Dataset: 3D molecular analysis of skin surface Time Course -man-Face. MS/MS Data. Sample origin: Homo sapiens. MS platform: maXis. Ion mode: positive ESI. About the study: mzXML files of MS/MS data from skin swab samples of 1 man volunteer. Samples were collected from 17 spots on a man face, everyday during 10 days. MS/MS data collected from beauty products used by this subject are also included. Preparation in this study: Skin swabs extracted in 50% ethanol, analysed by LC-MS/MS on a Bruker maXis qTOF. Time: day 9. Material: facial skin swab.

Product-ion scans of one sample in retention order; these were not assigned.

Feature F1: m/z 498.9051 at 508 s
Mass;Abund
226.949;100
362.923;67
112.033;19
361.209;15
158.964;14
227.956;13
144.074;13
430.925;13
147.977;12
432.290;12
497.230;11
116.121;10
226.995;10
320.867;10
296.881;9
229.133;9
497.345;9
364.933;8

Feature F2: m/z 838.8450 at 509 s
Mass;Abund
702.863;100
226.953;68
634.880;50
430.923;47
158.963;44
770.856;43
498.899;42
362.920;37
703.858;36
812.848;35
419.981;34
566.905;34
566.871;32
785.799;32
448.884;31
534.251;29
772.846;27
558.535;26

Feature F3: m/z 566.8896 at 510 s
Mass;Abund
430.912;100
362.927;94
226.952;50
158.965;41
532.378;30
539.421;29
431.922;27
531.353;27
498.909;26
140.909;23
363.934;23
532.855;23
389.303;21
297.015;21
430.996;20
227.947;20
520.217;20
564.483;20

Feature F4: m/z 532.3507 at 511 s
Mass;Abund
532.358;100
529.371;77
226.951;61
499.905;56
111.117;55
403.261;51
109.099;44
255.244;44
103.095;41
530.431;41
386.837;38
529.799;38
530.375;37
363.941;36
529.420;36
262.981;34
399.194;34
432.829;32

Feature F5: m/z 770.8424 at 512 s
Mass;Abund
158.966;100
430.913;76
362.922;55
634.881;53
498.896;45
566.890;43
767.992;35
637.888;32
235.131;30
362.886;30
768.213;30
767.865;29
162.054;28
500.573;28
739.476;27
497.971;25
431.393;24
499.900;23

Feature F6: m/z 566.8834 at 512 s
Mass;Abund
362.924;100
430.911;100
226.953;86
90.978;70
498.918;56
158.963;55
564.388;40
470.409;37
477.185;34
235.115;30
363.922;30
460.982;27
299.290;27
430.860;27
431.917;27
559.434;26
327.236;25
362.966;24

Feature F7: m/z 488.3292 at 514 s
Mass;Abund
488.330;100
424.832;38
486.359;27
155.092;26
485.341;26
434.905;25
128.955;24
361.364;23
336.959;22
216.920;19
483.335;8
129.022;6

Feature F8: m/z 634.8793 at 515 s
Mass;Abund
362.925;100
430.910;96
226.951;26
498.911;25
632.425;24
302.241;19
632.540;18
598.404;18
243.216;17
568.893;17
158.980;17
430.822;17
158.957;16
184.968;16
297.001;16
368.374;15
432.921;14
322.325;14

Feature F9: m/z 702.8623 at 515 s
Mass;Abund
430.912;100
362.925;28
158.964;22
360.314;21
498.909;20
361.332;19
566.894;19
294.941;19
683.104;13
227.001;13
366.135;12
240.962;12
226.949;12
532.436;12
670.944;11
442.844;11
700.588;11
227.947;10

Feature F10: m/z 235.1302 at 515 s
Mass;Abund
235.134;100
135.078;25
190.095;23
82.982;19
207.022;18
210.895;15

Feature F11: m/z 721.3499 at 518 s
Mass;Abund
721.352;100
515.908;28
200.959;21
668.193;20
175.036;19
382.309;19
334.035;19
449.954;19
447.905;19
387.240;18
719.537;17
381.288;17
719.580;17
107.965;16
381.325;15
692.860;15
226.956;14
336.915;14

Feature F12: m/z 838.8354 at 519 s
Mass;Abund
226.951;100
566.886;83
702.865;77
158.962;53
634.875;51
813.608;44
430.915;31
837.056;31
360.322;29
771.664;28
413.286;27
225.119;26
431.905;25
498.898;25
704.878;24
770.653;24
264.266;24
330.057;24
